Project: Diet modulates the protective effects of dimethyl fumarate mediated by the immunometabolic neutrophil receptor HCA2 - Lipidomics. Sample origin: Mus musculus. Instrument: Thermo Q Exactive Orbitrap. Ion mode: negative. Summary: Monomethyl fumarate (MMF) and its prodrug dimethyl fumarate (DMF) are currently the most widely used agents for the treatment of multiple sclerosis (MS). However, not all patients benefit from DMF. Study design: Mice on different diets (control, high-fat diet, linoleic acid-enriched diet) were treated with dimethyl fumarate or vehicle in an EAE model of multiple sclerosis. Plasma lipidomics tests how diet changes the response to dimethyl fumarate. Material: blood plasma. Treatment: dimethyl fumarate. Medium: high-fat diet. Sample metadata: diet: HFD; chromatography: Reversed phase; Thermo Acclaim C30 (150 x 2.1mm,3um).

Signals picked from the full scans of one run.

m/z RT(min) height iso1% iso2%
2450.696 9.55 3.9e5 132 108
2443.715 9.55 3.5e5 185 -
2489.702 9.55 3.5e5 77 87
1584.193 9.55 3.1e5 - -
2601.648 9.61 5.9e5 175 -
1737.114 9.61 5.9e5 105 49
911.562 9.61 5.7e5 50 -
2568.672 9.61 4.9e5 118 -
2660.647 9.61 4.5e5 - -
730.542 9.61 4.5e5 - -
2530.681 9.61 4.3e5 - -
1667.112 9.61 3.2e5 142 -
2554.685 9.61 3.1e5 234 -
967.552 9.61 3.1e5 - -
2474.709 9.61 2.8e5 103 -
1632.108 9.61 2.8e5 - -
2592.677 9.61 2.2e5 102 -
1798.130 9.61 2.1e5 - -
2631.655 9.61 2.1e5 - -
1598.134 9.61 2.0e5 - -
2577.654 9.61 1.9e5 - -
2518.679 9.61 1.4e5 - -
1627.075 9.68 5.7e5 134 -
1653.122 9.68 5.6e5 - -
1631.194 9.68 4.1e5 97 -
2544.678 9.68 3.3e5 145 -
2471.735 9.68 3.2e5 106 -
1862.072 9.68 3.0e5 103 76
2460.693 9.68 2.8e5 - -
2435.682 9.68 2.7e5 - -
2520.666 9.68 2.4e5 50 -
869.569 9.68 2.2e5 - -
2682.638 9.68 1.7e5 - -
1711.099 9.68 1.5e5 - -
756.519 9.74 7.5e5 - -
1021.524 9.74 6.8e5 72 -
1788.134 9.74 6.7e5 54 -
892.610 9.74 4.3e5 - -
899.566 9.74 4.2e5 - -
808.512 9.74 3.6e5 - -
1595.150 9.74 2.5e5 - -
2595.695 9.74 2.5e5 - -
1829.096 9.74 2.4e5 116 104
2621.675 9.74 1.5e5 - -
1749.113 9.80 5.8e5 69 37
1625.154 9.80 5.4e5 63 -
824.546 9.80 5.2e5 - -
1692.179 9.80 5.1e5 - -
1014.569 9.80 4.4e5 - -
1683.137 9.80 3.8e5 - -
1676.179 9.80 2.8e5 - -
989.555 9.80 2.2e5 - -
1743.164 9.80 2.0e5 - -
2612.685 9.80 1.2e5 - -
1657.129 9.86 5.0e5 109 -
1646.131 9.86 4.7e5 - -
1725.111 9.86 3.8e5 95 -
1647.214 9.86 3.8e5 - -
1715.203 9.86 2.5e5 - -
1713.103 9.86 2.0e5 - -
1703.198 9.86 1.5e5 - -
895.655 9.86 1.5e5 - -
806.573 9.86 1.2e5 - -
987.605 9.91 7.4e5 50 -
997.526 9.91 6.6e5 54 -
976.552 9.91 4.8e5 57 -
964.552 9.91 4.4e5 47 -
1055.593 9.91 2.9e5 - -
1065.513 9.91 2.8e5 - -
1044.540 9.91 2.7e5 - -
935.585 9.91 1.3e5 - -
777.540 9.96 7.6e5 - -
708.547 9.96 4.2e5 - -
1032.538 9.96 2.2e5 - -
933.581 9.96 1.4e5 - -
1056.540 9.96 1.4e5 - -
894.548 9.96 1.4e5 - -
1642.104 9.96 1.3e5 - -
1002.570 9.96 1.2e5 - -
900.500 10.01 6.5e5 52 -
972.597 10.01 3.4e5 51 -
1571.148 10.01 1.8e5 - -
938.534 10.01 1.8e5 - -
726.546 10.06 7.5e5 51 -
930.624 10.06 4.1e5 52 -
1016.542 10.06 3.7e5 54 -
1655.138 10.06 1.3e5 - -
948.555 10.11 8.0e5 52 -
952.551 10.11 6.3e5 - -
1584.160 10.11 6.1e5 103 -
762.567 10.11 5.0e5 48 -
1626.177 10.11 4.7e5 159 88
1606.180 10.11 4.4e5 - -
1596.157 10.11 3.7e5 95 -
1580.164 10.11 3.3e5 108 -
1675.176 10.11 3.2e5 - -
1020.538 10.11 2.8e5 - -
1558.116 10.11 2.7e5 93 -
826.598 10.11 2.0e5 - -
1742.160 10.11 1.7e5 - -
1724.133 10.11 1.6e5 - -
405.190 10.11 1.4e5 - -
2487.734 10.11 1.4e5 - -
1621.157 10.11 1.3e5 - -
1786.145 10.11 1.2e5 - -
1576.133 10.11 1.1e5 - -
1635.197 10.11 1.1e5 - -
776.544 10.11 1.0e5 - -
1626.168 10.17 8.3e5 91 50
1648.189 10.17 7.2e5 105 69
974.572 10.17 6.2e5 59 -
1611.179 10.17 5.6e5 - -
1691.166 10.17 4.8e5 - -
1694.161 10.17 4.8e5 97 -
858.527 10.17 4.6e5 57 -
1717.184 10.17 4.4e5 60 -
1732.168 10.17 4.2e5 - -
1532.105 10.17 4.1e5 100 -
1679.174 10.17 3.8e5 - -
1759.154 10.17 3.2e5 61 -
1042.560 10.17 2.9e5 - -
1517.116 10.17 2.5e5 - -
1762.147 10.17 2.4e5 117 -
1826.137 10.17 1.6e5 104 -
2461.738 10.17 1.3e5 - -
1535.115 10.17 1.1e5 - -
783.574 10.17 1.1e5 - -
702.545 10.17 9.8e4 - -
1697.160 10.17 9.3e4 - -
752.525 10.23 8.5e5 - -
1058.555 10.23 5.4e5 64 -
293.176 10.23 5.0e5 - -
1800.153 10.23 2.5e5 120 -
1126.540 10.23 2.3e5 - -
936.596 10.23 1.6e5 - -
1854.141 10.23 1.5e5 - -
2527.742 10.23 1.2e5 - -
1756.171 10.30 7.0e5 89 -
1672.192 10.30 4.4e5 129 -
1662.166 10.30 4.4e5 90 -
361.163 10.30 3.9e5 - -
1646.168 10.30 3.1e5 113 -
816.517 10.30 3.0e5 - -
1557.117 10.30 2.3e5 - -
1637.166 10.30 1.3e5 - -
1700.194 10.30 1.2e5 125 -
1842.126 10.30 1.2e5 120 -
2551.751 10.30 1.0e5 - -
1082.555 10.35 7.2e5 - -
906.621 10.35 6.4e5 41 -
1783.185 10.35 5.7e5 - -
844.595 10.35 4.8e5 - -
1721.160 10.35 4.5e5 98 -
1677.184 10.35 3.8e5 88 -
1746.160 10.35 3.1e5 - -
2582.715 10.35 2.5e5 - -
2554.736 10.35 1.5e5 - -
1814.146 10.35 1.5e5 - -
2492.718 10.35 9.5e4 - -
728.561 10.40 8.5e5 43 -
536.505 10.40 8.4e5 - -
1609.192 10.40 7.7e5 88 -
1748.127 10.40 5.3e5 122 -
955.555 10.40 5.2e5 - -
792.579 10.40 5.1e5 - -
800.546 10.40 4.4e5 - -
2446.739 10.40 4.3e5 94 59
2515.721 10.40 3.3e5 62 67
822.588 10.40 2.9e5 - -
2346.708 10.40 2.0e5 99 -
2541.739 10.40 1.6e5 - -
1818.122 10.40 1.6e5 - -
543.442 10.40 1.1e5 - -
1588.151 10.46 5.4e5 102 -
1548.156 10.46 4.1e5 88 -
1774.142 10.46 3.3e5 - -
1598.171 10.46 2.6e5 79 -
1572.156 10.46 2.0e5 93 -
1009.546 10.46 1.3e5 - -
2490.721 10.46 8.8e4 - -
2398.735 10.53 7.7e5 - -
1584.120 10.53 6.5e5 - -
1535.175 10.53 5.6e5 106 -
1586.128 10.53 5.0e5 - -
1574.168 10.53 3.6e5 103 -
1603.166 10.53 2.4e5 - -
745.504 10.59 8.3e5 - -
2459.694 10.59 6.5e5 152 -
1626.170 10.59 5.9e5 74 -
1647.147 10.59 5.3e5 83 -
1578.163 10.59 4.6e5 126 -
796.546 10.59 4.6e5 - -
1554.124 10.59 4.2e5 95 89
2528.680 10.59 3.4e5 62 -
1562.132 10.59 2.4e5 75 -
2408.705 10.59 2.1e5 - -
1629.183 10.59 1.8e5 - -
2343.704 10.59 1.8e5 - -
2437.724 10.59 1.5e5 - -
750.545 10.65 5.1e5 - -
